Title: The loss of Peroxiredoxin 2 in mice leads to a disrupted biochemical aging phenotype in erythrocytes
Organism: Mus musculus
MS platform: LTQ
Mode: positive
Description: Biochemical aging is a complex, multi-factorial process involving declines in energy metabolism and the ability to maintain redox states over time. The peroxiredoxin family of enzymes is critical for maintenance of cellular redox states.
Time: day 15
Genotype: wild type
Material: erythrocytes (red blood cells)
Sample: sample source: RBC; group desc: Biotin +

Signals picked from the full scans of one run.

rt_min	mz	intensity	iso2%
5.06	514.3	1.6e4	-
5.06	680.6	1.4e4	-
5.06	639.6	1.1e4	-
5.06	634.8	1.0e4	-
5.06	515.3	9.3e3	-
5.06	493.9	8.9e3	-
5.06	816.3	8.2e3	-
5.06	625.2	8.0e3	-
5.06	829.8	8.0e3	-
5.07	284.2	6.0e4	-
5.07	686.3	2.3e4	-
5.07	470.2	2.2e4	-
5.07	688.4	1.8e4	-
5.07	467.4	1.1e4	-
5.07	748.1	8.7e3	-
5.08	285.2	4.6e4	-
5.08	810.5	3.4e4	-
5.08	219.1	3.2e4	-
5.08	546.1	2.4e4	-
5.08	238.2	2.0e4	-
5.08	695.6	1.9e4	-
5.08	569.3	1.4e4	-
5.08	647.6	1.2e4	-
5.08	623.4	1.0e4	-
5.08	598.7	9.8e3	-
5.08	424.4	7.1e4	-
5.08	237.2	6.7e4	-
5.08	299.2	4.3e4	-
5.08	165.0	3.9e4	-
5.08	287.1	3.2e4	-
5.08	383.3	2.9e4	-
5.08	337.1	2.9e4	-
5.08	294.2	2.9e4	-
5.08	477.3	2.2e4	-
5.08	732.4	1.5e4	-
5.08	492.2	1.3e4	-
5.08	756.4	1.3e4	-
5.08	624.5	1.2e4	-
5.08	721.2	1.1e4	-
5.08	491.4	1.1e4	-
5.08	519.5	1.0e4	-
5.08	685.1	9.1e3	-
5.09	372.5	4.8e4	-
5.09	378.2	2.9e4	-
5.09	564.4	2.7e4	-
5.09	831.3	2.4e4	-
5.09	408.4	2.3e4	-
5.09	805.9	2.1e4	-
5.09	767.7	1.9e4	-
5.09	379.2	1.8e4	-
5.09	646.3	1.5e4	-
5.09	669.8	1.1e4	-
5.09	497.2	1.1e4	-
5.09	741.2	8.8e3	-
5.09	861.0	8.8e3	-
5.10	852.0	6.9e4	-
5.10	460.1	5.1e4	-
5.10	830.6	4.1e4	-
5.10	853.6	2.8e4	-
5.10	502.1	2.2e4	-
5.10	563.4	2.0e4	-
5.10	785.6	1.9e4	-
5.10	582.4	1.8e4	-
5.10	587.1	1.7e4	-
5.10	657.1	1.6e4	-
5.10	675.7	1.5e4	-
5.10	735.1	1.4e4	-
5.10	762.4	1.2e4	-
5.10	827.2	1.2e4	-
5.10	823.9	1.1e4	-
5.10	522.2	1.1e4	-
5.10	813.7	6.6e4	-
5.10	854.7	5.5e4	-
5.10	558.3	4.4e4	-
5.10	528.2	3.3e4	-
5.10	786.5	2.9e4	-
5.10	812.7	2.4e4	-
5.10	630.3	2.2e4	-
5.10	545.2	1.9e4	-
5.10	483.7	1.8e4	-
5.10	488.1	1.7e4	-
5.10	485.2	1.6e4	-
5.10	505.5	1.2e4	-
5.10	140.2	1.0e4	-
5.11	490.3	2.7e4	-
5.11	235.1	2.5e4	-
5.11	529.2	2.3e4	-
5.11	222.2	1.6e4	-
5.11	800.5	1.1e4	-
5.11	440.3	6.6e4	-
5.11	335.1	3.6e4	-
5.11	425.4	3.6e4	-
5.11	309.2	2.9e4	-
5.11	390.3	2.8e4	-
5.11	407.4	2.8e4	-
5.11	829.2	2.2e4	-
5.11	473.2	1.5e4	-
5.11	838.2	1.5e4	-
5.11	480.2	1.2e4	-
5.11	792.2	1.1e4	-
5.12	423.3	7.5e4	-
5.12	399.2	6.9e4	-
5.12	273.2	4.8e4	-
5.12	424.2	4.6e4	-
5.12	458.1	4.4e4	-
5.12	312.3	4.3e4	-
5.12	310.1	3.7e4	-
5.12	459.2	3.3e4	-
5.12	553.1	2.8e4	-
5.12	393.3	2.6e4	-
5.12	461.2	2.1e4	-
5.12	552.0	2.1e4	-
5.12	807.0	1.6e4	-
5.12	707.5	1.3e4	-
5.12	659.2	1.3e4	-
5.12	494.4	1.2e4	-
5.12	562.4	1.2e4	-
5.13	835.0	6.4e4	23
5.13	858.8	5.1e4	-
5.13	414.3	3.7e4	-
5.13	704.3	1.9e4	-
5.13	805.5	1.6e4	-
5.13	708.6	1.3e4	-
5.13	602.4	1.2e4	-
5.13	730.3	1.2e4	-
5.13	822.4	1.0e4	-
5.13	430.4	6.9e4	-
5.13	661.0	5.5e4	-
5.13	663.5	3.8e4	-
5.13	660.2	3.1e4	-
5.13	829.6	3.0e4	-
5.13	484.1	3.0e4	-
5.13	305.2	2.4e4	-
5.13	632.5	2.2e4	-
5.13	406.1	1.9e4	-
5.13	709.7	1.9e4	-
5.13	753.1	1.9e4	-
5.13	451.2	1.7e4	-
5.13	650.7	1.6e4	-
5.13	462.3	1.5e4	-
5.13	523.3	1.5e4	-
5.13	576.2	1.2e4	-
5.13	774.6	1.1e4	-
5.13	733.1	9.8e3	-
5.14	686.0	6.7e4	-
5.14	334.2	4.2e4	-
5.14	304.1	4.0e4	-
5.14	611.1	4.0e4	-
5.14	810.4	3.7e4	-
5.14	271.2	3.6e4	-
5.14	775.7	3.5e4	-
5.14	345.2	3.5e4	-
5.14	369.3	3.4e4	-
5.14	453.2	3.2e4	-
5.14	776.6	3.1e4	-
5.14	656.3	3.0e4	-
5.14	658.1	2.9e4	-
5.14	488.4	2.8e4	-
5.14	392.1	2.8e4	-
5.14	614.3	2.8e4	-
5.14	678.8	2.8e4	-
5.14	513.1	2.7e4	-
5.14	619.5	2.7e4	-
5.14	296.2	2.5e4	-
5.14	806.5	2.4e4	-
5.14	555.2	2.4e4	-
5.14	554.1	2.3e4	-
5.14	657.2	2.1e4	-
5.14	613.2	1.9e4	-
5.14	675.2	1.9e4	-
5.14	876.2	1.8e4	-
5.14	681.3	1.8e4	-
5.14	374.2	1.7e4	-
5.14	303.1	1.6e4	-
5.14	472.2	1.5e4	-
5.14	735.7	1.3e4	-
5.14	803.7	1.2e4	-
5.14	717.4	1.1e4	-
5.14	640.7	1.0e4	-
5.14	729.2	9.6e3	-
5.14	144.2	9.0e3	-
5.15	306.1	5.7e4	-
5.15	272.2	4.1e4	-
5.15	748.5	3.3e4	-
5.15	221.2	2.4e4	-
5.15	680.1	2.2e4	-
5.15	781.4	2.0e4	-
5.15	653.9	1.9e4	-
5.15	739.9	1.6e4	-
5.15	753.8	1.5e4	-
5.15	641.5	1.2e4	-
5.15	409.3	7.5e4	-
5.15	410.3	7.2e4	-
5.15	477.8	5.4e4	-
5.15	364.1	5.0e4	-
5.15	405.0	4.1e4	-
5.15	321.3	4.1e4	-
5.15	450.1	3.8e4	-
5.15	403.2	3.1e4	-
5.15	718.3	2.9e4	-
